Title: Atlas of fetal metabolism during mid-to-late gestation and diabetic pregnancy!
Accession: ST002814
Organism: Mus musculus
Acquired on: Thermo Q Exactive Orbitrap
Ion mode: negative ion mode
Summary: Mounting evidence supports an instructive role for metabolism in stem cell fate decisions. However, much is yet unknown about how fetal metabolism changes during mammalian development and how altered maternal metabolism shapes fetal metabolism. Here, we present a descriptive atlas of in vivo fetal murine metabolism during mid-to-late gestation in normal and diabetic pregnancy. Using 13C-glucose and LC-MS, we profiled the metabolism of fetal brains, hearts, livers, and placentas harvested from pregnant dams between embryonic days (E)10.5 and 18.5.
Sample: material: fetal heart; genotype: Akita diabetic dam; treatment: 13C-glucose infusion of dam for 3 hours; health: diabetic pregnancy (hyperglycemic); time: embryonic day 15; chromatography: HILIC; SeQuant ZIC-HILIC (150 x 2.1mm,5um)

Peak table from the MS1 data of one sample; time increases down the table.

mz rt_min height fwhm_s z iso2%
991.6552 15.91 2.3e4 14 - -
73.9763 15.91 2.1e4 14 - -
620.7815 15.97 2.3e5 21 - -
268.9237 15.97 2.0e5 28 - -
122.9515 15.97 2.0e5 28 - -
726.7459 15.97 1.8e5 24 1 -
567.7994 15.97 1.6e5 24 - -
122.9820 15.97 1.6e5 31 - -
693.7590 15.97 1.6e5 21 - -
746.7417 15.97 1.5e5 21 - -
779.7279 15.97 1.4e5 21 - -
378.8849 15.97 1.4e5 31 - -
188.9110 15.97 1.2e5 17 - -
832.7092 15.97 1.0e5 14 - -
253.9263 15.97 9.9e4 24 - -
356.9030 15.97 9.6e4 21 - -
799.7234 15.97 7.9e4 21 1 -
343.8953 15.97 6.8e4 30 - -
293.9189 15.97 6.6e4 21 - -
715.7529 15.97 6.0e4 27 - -
821.7168 15.97 5.9e4 21 1 -
885.6918 15.97 5.7e4 17 - -
190.9537 15.97 5.7e4 21 - -
409.3554 15.97 5.5e4 21 - -
122.9845 15.97 5.5e4 24 - -
359.8906 15.97 5.0e4 27 - -
114.9998 15.97 4.8e4 31 - -
122.9603 15.97 4.8e4 28 - -
440.8847 15.97 4.5e4 30 - -
122.9563 15.97 4.4e4 21 - -
376.3696 15.97 4.3e4 17 - -
874.7000 15.97 4.3e4 24 - -
158.9873 15.97 4.1e4 17 - -
184.9736 15.97 4.0e4 17 - -
256.9259 15.97 3.8e4 28 - -
704.7622 15.97 3.7e4 24 - -
674.2650 15.97 3.5e4 14 2 -
860.6963 15.97 3.4e4 27 - -
449.8594 15.97 3.2e4 24 - -
737.4159 15.97 3.1e4 17 - -
399.8829 15.97 3.1e4 30 - -
103.0135 15.97 2.3e4 59 - -
237.9313 16.03 2.2e5 24 - -
673.7633 16.03 2.0e5 24 1 -
946.6605 16.03 1.8e5 17 - -
587.7951 16.03 1.7e5 21 - -
640.7765 16.03 1.6e5 21 - -
187.9541 16.03 1.6e5 21 - -
182.9872 16.03 1.6e5 31 - -
246.9416 16.03 1.6e5 24 - -
147.9614 16.03 1.3e5 28 - -
681.7502 16.03 1.3e5 14 - -
165.9720 16.03 1.1e5 28 - -
461.8355 16.03 1.1e5 17 - -
134.9841 16.03 1.0e5 44 - -
701.7455 16.03 9.0e4 17 - -
787.7134 16.03 8.9e4 14 - -
182.9552 16.03 7.5e4 164 - -
84.9892 16.03 7.1e4 28 - -
670.7588 16.03 6.9e4 14 - -
81.9896 16.03 6.3e4 41 - -
818.7126 16.03 6.0e4 14 - -
164.9767 16.03 5.6e4 24 - -
204.9695 16.03 5.5e4 17 - -
621.2838 16.03 5.4e4 17 - -
168.9717 16.03 5.3e4 28 - -
376.8658 16.03 4.9e4 34 - -
534.8136 16.03 4.8e4 24 - -
617.7762 16.03 4.8e4 31 - -
163.9927 16.03 4.7e4 21 - -
893.6789 16.03 4.6e4 14 - -
178.9741 16.03 4.3e4 31 - -
183.0238 16.03 4.2e4 28 - -
924.6752 16.03 4.2e4 27 - -
99.0049 16.03 3.7e4 38 - -
131.9664 16.03 3.7e4 21 - -
270.9417 16.03 2.8e4 14 - -
100.0001 16.09 2.1e5 31 - -
122.9805 16.09 2.1e5 14 - -
562.7967 16.09 1.8e5 21 - -
500.8230 16.09 1.4e5 17 - -
82.9733 16.09 1.3e5 34 - -
636.7550 16.09 1.3e5 14 - -
101.0110 16.09 1.3e5 17 - -
962.6349 16.09 1.1e5 14 - -
188.9662 16.09 1.1e5 24 - -
575.7857 16.09 9.6e4 14 - -
595.7819 16.09 9.5e4 14 - -
122.9624 16.09 9.4e4 28 - -
742.7192 16.09 9.0e4 14 - -
123.0020 16.09 8.7e4 21 - -
124.0001 16.09 8.3e4 28 - -
140.9945 16.09 7.1e4 24 - -
188.9073 16.09 7.1e4 14 - -
228.9695 16.09 6.8e4 21 - -
166.9791 16.09 6.1e4 17 - -
723.7413 16.09 6.1e4 14 3 -
184.9945 16.09 5.4e4 24 - -
100.9908 16.09 5.3e4 27 - -
143.0311 16.09 5.3e4 31 - -
359.8694 16.09 5.2e4 20 - -
356.3736 16.09 5.0e4 14 - -
150.9611 16.09 4.9e4 21 - -
99.0412 16.09 4.5e4 28 - -
122.9752 16.09 4.4e4 21 - -
189.0067 16.09 3.8e4 14 - -
144.9930 16.09 3.7e4 31 - -
206.9812 16.09 3.5e4 17 - -
162.9813 16.09 3.2e4 14 - -
424.8277 16.15 2.3e5 14 - -
644.7425 16.15 1.9e5 14 - -
856.6711 16.15 1.8e5 14 - -
383.8550 16.15 1.7e5 17 - -
328.8870 16.15 1.4e5 20 - -
750.7065 16.15 1.4e5 14 - -
872.6441 16.15 1.3e5 14 - -
578.7703 16.15 1.2e5 20 - -
394.8587 16.15 1.0e5 20 - -
372.8769 16.15 1.0e5 20 - -
293.8979 16.15 9.5e4 20 - -
477.8090 16.15 9.3e4 14 - -
352.8664 16.15 8.2e4 20 - -
603.7690 16.15 7.7e4 14 - -
204.9431 16.15 6.8e4 27 - -
456.8579 16.15 4.9e4 17 - -
290.8929 16.15 4.4e4 24 - -
184.9867 16.15 3.6e4 124 - -
538.7782 16.20 2.1e5 17 - -
178.9327 16.20 2.0e5 30 - -
660.7167 16.20 1.5e5 10 - -
371.8454 16.20 1.4e5 14 - -
516.7964 16.20 1.3e5 20 - -
410.8329 16.20 1.2e5 17 - -
766.6809 16.20 1.1e5 14 - -
100.9568 16.20 1.0e5 34 - -
594.7443 16.20 9.6e4 13 - -
138.9215 16.20 9.5e4 30 - -
368.8404 16.20 9.4e4 20 - -
391.8417 16.20 9.4e4 14 - -
253.9054 16.20 8.3e4 27 - -
782.6546 16.20 7.0e4 13 - -
163.9354 16.20 6.6e4 27 - -
379.8327 16.20 6.4e4 17 - -
638.7335 16.20 6.2e4 13 - -
490.7789 16.20 3.8e4 41 - -
375.8431 16.20 3.7e4 30 - -
269.9003 16.20 3.4e4 24 - -
189.9313 16.20 1.9e4 13 - -
161.9561 16.26 1.9e5 34 - -
116.9438 16.26 1.9e5 13 - -
554.7516 16.26 1.9e5 20 - -
488.7807 16.26 1.4e5 34 - -
244.9307 16.26 1.4e5 27 - -
532.7703 16.26 1.3e5 34 - -
158.9488 16.26 1.3e5 34 - -
440.8012 16.26 1.2e5 17 - -
388.8508 16.26 1.2e5 27 - -
266.9130 16.26 1.0e5 24 - -
344.8610 16.26 9.3e4 20 - -
676.6899 16.26 9.0e4 20 - -
204.8798 16.26 8.6e4 17 - -
501.7702 16.26 6.6e4 13 - -
100.9578 16.26 6.3e4 38 - -
904.5932 16.26 6.1e4 13 - -
160.9252 16.26 5.7e4 27 - -
72.9612 16.26 5.1e4 13 - -
472.8324 16.26 3.8e4 30 - -
623.7076 16.26 2.9e4 27 - -
116.9714 16.31 1.9e5 20 - -
570.7259 16.31 1.7e5 34 - -
238.8968 16.31 1.6e5 27 - -
426.8066 16.31 1.3e5 37 - -
269.8795 16.31 1.1e5 24 - -
450.7863 16.31 1.0e5 37 - -
384.8148 16.31 9.3e4 34 - -
116.9239 16.31 9.0e4 17 - -
116.9911 16.31 8.0e4 23 - -
692.6640 16.31 7.7e4 31 - -
138.9344 16.31 7.1e4 27 - -
360.8350 16.31 6.9e4 34 - -
116.9747 16.31 6.8e4 31 - -
798.6283 16.31 6.7e4 27 - -
203.9071 16.31 6.6e4 20 - -
138.9456 16.31 6.4e4 27 - -
309.8717 16.31 5.8e4 24 - -
920.5663 16.31 5.5e4 23 - -
610.7184 16.31 5.4e4 31 - -
654.7081 16.31 5.1e4 31 - -
632.7262 16.31 4.6e4 31 - -
366.8678 16.31 4.5e4 23 - -
220.8495 16.31 3.9e4 20 - -
180.9509 16.31 3.6e4 20 - -
224.8825 16.31 3.0e4 13 - -
198.9615 16.31 2.8e4 17 - -
181.9460 16.31 2.7e4 17 - -
285.8742 16.31 2.7e4 20 - -
387.8193 16.31 2.5e4 27 - -
479.7880 16.31 2.1e4 24 - -
130.9738 16.31 2.1e4 44 - -
298.8607 16.37 2.3e5 24 - -
404.8246 16.37 2.0e5 34 - -
548.7444 16.37 1.6e5 37 - -
504.7547 16.37 1.3e5 37 - -
97.9824 16.37 9.3e4 34 - -
141.9722 16.37 9.1e4 30 - -
218.9129 16.37 8.9e4 27 - -
115.9741 16.37 7.9e4 30 - -
814.6018 16.37 7.9e4 31 - -
138.9572 16.37 7.7e4 30 - -
285.8533 16.37 7.6e4 20 - -
382.8424 16.37 6.5e4 31 - -
177.9301 16.37 6.2e4 23 - -
648.7001 16.37 6.1e4 34 - -
406.8224 16.37 5.6e4 20 - -
262.9029 16.37 5.4e4 27 - -
936.5395 16.37 4.6e4 27 - -
626.6914 16.37 4.5e4 37 - -
506.7519 16.37 4.4e4 34 - -
284.8848 16.37 4.4e4 23 - -
488.8068 16.37 4.4e4 34 - -
626.7179 16.37 4.2e4 38 - -
97.9635 16.37 3.9e4 20 - -
325.8456 16.37 3.8e4 24 - -
792.6194 16.37 3.7e4 31 - -
391.8172 16.37 3.5e4 31 - -
517.7437 16.37 3.3e4 34 - -
256.8691 16.37 3.2e4 27 - -
770.6382 16.37 3.2e4 31 - -
166.9352 16.37 3.1e4 20 - -
495.7623 16.37 3.0e4 24 - -
786.6118 16.37 3.0e4 34 - -
134.9241 16.37 2.9e4 66 - -
694.6615 16.37 2.8e4 27 - -
968.4868 16.37 2.7e4 34 - -
612.7157 16.37 2.5e4 41 - -
240.8565 16.37 2.5e4 41 - -
710.6363 16.37 2.3e4 27 - -
428.8045 16.37 2.3e4 37 - -
726.6094 16.37 1.9e4 38 - -
116.9723 16.42 1.7e5 34 - -
442.7809 16.42 1.4e5 48 - -
322.8403 16.42 1.3e5 31 - -
254.8709 16.42 1.2e5 24 - -
564.7185 16.42 1.2e5 44 1 -
134.9687 16.42 7.9e4 41 - -
602.6741 16.42 6.9e4 44 - -
182.9554 16.42 6.8e4 92 - -
300.8586 16.42 5.2e4 20 - -
100.9632 16.42 4.4e4 38 - -
242.8942 16.42 4.3e4 23 - -
444.7790 16.42 4.2e4 48 - -
160.9411 16.42 4.1e4 34 - -
159.0051 16.42 4.0e4 34 - -
174.9228 16.42 3.4e4 20 - -
832.5739 16.42 2.9e4 31 - -
970.4854 16.42 2.9e4 28 - -
72.9704 16.42 2.8e4 21 - -
922.5631 16.42 2.3e4 20 - -
954.5107 16.42 2.2e4 31 - -
198.8737 16.42 2.0e4 14 - -
938.5367 16.42 1.9e4 20 - -
116.9442 16.48 1.7e5 14 - -
116.9539 16.48 1.1e5 37 - -
400.7886 16.48 7.0e4 48 - -
146.9849 16.48 6.4e4 41 - -
106.9924 16.48 5.5e4 34 - -
846.5493 16.48 4.2e4 34 - -
952.5132 16.48 3.4e4 27 - -
202.9169 16.48 2.8e4 73 - -
155.9175 16.48 2.6e4 17 - -
848.5475 16.48 2.4e4 34 - -
672.6814 16.48 2.2e4 21 - -
150.9581 16.48 1.9e4 63 - -
645.6951 16.48 1.5e4 28 - -
586.7000 16.54 1.1e5 41 - -
520.7280 16.54 7.6e4 48 - -
708.6383 16.54 6.5e4 34 1 -
125.0029 16.54 5.8e4 27 - -
670.6823 16.54 5.2e4 31 - -
830.5757 16.54 5.0e4 31 - -
504.7810 16.54 4.9e4 48 - -
664.6745 16.54 4.9e4 38 - -
449.7886 16.54 4.0e4 31 - -
550.7428 16.54 4.0e4 34 - -
194.9479 16.54 3.6e4 58 - -
808.5929 16.54 3.0e4 34 - -
503.7488 16.54 2.7e4 28 - -
688.6544 16.54 2.5e4 28 - -
639.6819 16.54 2.3e4 24 - -
511.7354 16.54 1.9e4 24 - -
395.8064 16.54 1.7e4 27 - -
595.7173 16.54 1.6e4 21 - -
456.7753 16.59 6.1e4 31 - -
526.7619 16.59 4.5e4 41 - -
457.7743 16.59 3.8e4 27 - -
588.6983 16.59 3.8e4 37 - -
628.6900 16.59 3.1e4 31 - -
816.6008 16.59 2.8e4 31 - -
666.6724 16.59 2.2e4 31 - -
116.9485 16.59 2.1e4 38 - -
553.7264 16.59 2.0e4 38 - -
984.4615 16.65 2.2e4 31 - -
116.9631 16.71 6.4e4 44 - -
542.7365 16.71 5.1e4 45 - -
566.7169 16.71 4.5e4 41 - -
642.6655 16.71 2.7e4 34 - -
824.5672 16.71 2.0e4 41 - -
864.5218 16.71 1.5e4 17 - -
480.7361 16.77 2.0e5 48 - -
702.6299 16.77 4.0e4 41 - -
724.6116 16.77 3.2e4 38 - -
604.6719 16.77 3.1e4 38 - -
522.7252 16.77 2.8e4 41 - -
376.8096 16.77 2.6e4 48 - -
862.5233 16.77 2.5e4 34 - -
740.5846 16.77 2.1e4 31 - -
840.5407 16.77 2.0e4 17 - -
125.9584 16.77 2.0e4 41 - -
414.7646 16.83 1.2e5 45 - -
458.7552 16.83 1.2e5 41 - -
496.7100 16.83 1.1e5 28 - -
580.6924 16.83 8.3e4 45 - -
482.7340 16.83 6.8e4 51 - -
596.6664 16.83 5.1e4 21 - -
498.7081 16.83 4.5e4 41 - -
474.7295 16.83 4.5e4 21 - -
460.7531 16.83 4.4e4 41 - -
183.0287 16.83 4.4e4 79 - -
618.6477 16.83 4.3e4 38 - -
642.6919 16.83 3.7e4 41 - -
582.6903 16.83 3.3e4 45 - -
536.7021 16.83 3.0e4 41 - -
620.6463 16.83 2.2e4 27 - -
802.5858 16.83 2.2e4 17 - -
644.6645 16.83 1.8e4 21 - -
718.6020 16.83 1.8e4 17 - -
634.6214 16.83 1.7e4 21 - -
185.0270 16.83 1.6e4 82 - -
500.7433 16.83 1.4e4 14 - -
644.6908 16.83 1.3e4 21 - -
880.4951 16.83 1.1e4 14 - -
292.8270 16.88 1.7e5 24 - -
420.7989 16.88 1.6e5 51 - -
436.7728 16.88 1.2e5 24 - -
374.7723 16.88 1.1e5 24 - -
360.7963 16.88 8.4e4 51 - -
338.8143 16.88 8.3e4 28 - -
520.7546 16.88 6.6e4 48 - -
558.7100 16.88 5.1e4 24 - -
398.8164 16.88 4.7e4 45 - -
422.7966 16.88 4.6e4 48 - -
416.7628 16.88 4.6e4 45 - -
294.8250 16.88 4.6e4 24 - -
438.7706 16.88 4.3e4 21 - -
536.7284 16.88 3.7e4 21 - -
376.7702 16.88 3.5e4 24 - -
658.6659 16.88 3.5e4 21 - -
430.7384 16.88 3.3e4 28 - -
620.7105 16.88 3.1e4 24 - -
512.6835 16.88 2.7e4 21 - -
680.6476 16.88 2.7e4 34 - -
522.7525 16.88 2.3e4 38 - -
301.8273 16.88 2.1e4 17 - -
622.7091 16.88 1.8e4 24 - -
502.7595 16.88 1.6e4 21 - -
400.8150 16.88 1.5e4 17 - -
182.8984 16.94 3.7e4 32 - -
476.7271 16.94 2.1e4 14 - -
117.9534 16.94 2.1e4 42 - -
354.8182 16.94 1.6e4 21 - -
314.8502 17.00 2.3e4 21 - -
336.8077 17.00 2.0e4 25 - -
340.8291 17.00 1.9e4 21 - -
498.7357 17.00 1.8e4 28 - -
272.8371 17.00 1.7e4 25 - -
190.8908 17.00 1.6e4 28 - -
254.8621 17.06 6.3e4 25 - -
156.9070 17.06 4.4e4 68 - -
232.9043 17.06 4.1e4 39 - -
380.8215 17.06 3.0e4 31 - -
482.7617 17.06 2.2e4 28 - -
184.9514 17.06 2.1e4 249 - -
420.8138 17.06 1.8e4 31 - -
486.7853 17.06 1.4e4 35 - -
312.8295 17.06 1.3e4 21 - -
392.7737 17.06 1.2e4 17 - -
266.8921 17.06 1.2e4 14 - -
216.9302 17.12 7.7e4 36 - -
376.7993 17.12 4.7e4 21 - -
298.8758 17.12 4.1e4 28 - -
364.8475 17.12 3.0e4 28 - -
442.7700 17.12 2.8e4 14 - -
324.8553 17.12 2.6e4 35 - -
338.8441 17.12 2.6e4 28 - -
278.8771 17.12 2.6e4 18 - -
256.8628 17.12 2.3e4 25 - -
103.9975 17.12 2.1e4 308 - -
458.8005 17.12 1.7e4 32 - -
158.9075 17.12 1.7e4 54 - -
404.8398 17.12 1.7e4 31 - -
